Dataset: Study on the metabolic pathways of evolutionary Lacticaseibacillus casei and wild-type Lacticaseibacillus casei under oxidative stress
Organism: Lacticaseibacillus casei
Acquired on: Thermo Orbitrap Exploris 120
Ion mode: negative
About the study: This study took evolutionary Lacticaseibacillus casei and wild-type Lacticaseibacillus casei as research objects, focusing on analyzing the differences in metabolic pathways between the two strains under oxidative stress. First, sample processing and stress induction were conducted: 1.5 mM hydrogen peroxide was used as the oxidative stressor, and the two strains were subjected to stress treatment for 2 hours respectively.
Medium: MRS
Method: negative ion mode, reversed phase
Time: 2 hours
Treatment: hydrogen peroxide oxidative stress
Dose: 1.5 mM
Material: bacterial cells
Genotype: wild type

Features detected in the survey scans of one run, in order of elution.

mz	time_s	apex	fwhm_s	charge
890.694	418	1.8e6	31	1
99.926	418	1.6e6	71	-
248.961	418	9.6e5	5	-
165.019	418	7.7e5	6	-
690.580	418	2.5e6	4	1
602.483	418	1.6e6	122	-
128.929	418	1.4e6	6	-
132.900	418	1.3e6	6	-
377.164	418	8.9e5	3	1
704.597	418	5.9e5	4	1
773.579	418	5.4e5	29	-
135.895	418	2.8e6	6	1
429.195	418	1.5e6	2	1
714.625	418	1.0e6	8	1
113.926	418	8.7e5	10	-
710.630	418	7.2e5	12	1
684.615	418	5.5e5	37	-
83.931	418	4.5e5	8	-
814.616	418	4.4e5	43	1
712.645	418	4.1e5	22	-
798.556	418	1.4e6	63	1
132.868	418	1.2e6	10	-
772.542	418	1.1e6	43	-
423.327	418	6.6e5	4	1
794.613	418	5.8e5	23	1
631.481	418	5.4e5	120	1
142.929	420	2.5e6	22	-
418.245	420	9.2e5	3	1
118.927	420	1.6e6	7	-
128.010	420	1.0e6	10	-
94.809	420	6.5e5	2	-
89.024	420	2.9e6	2	-
373.198	420	2.4e6	3	1
396.225	420	7.4e5	3	-
421.245	420	5.6e5	3	-
416.151	420	5.0e5	3	-
722.506	420	4.7e5	5	-
720.376	420	4.3e5	3	-
423.260	421	2.3e6	3	1
409.245	421	8.4e5	2	-
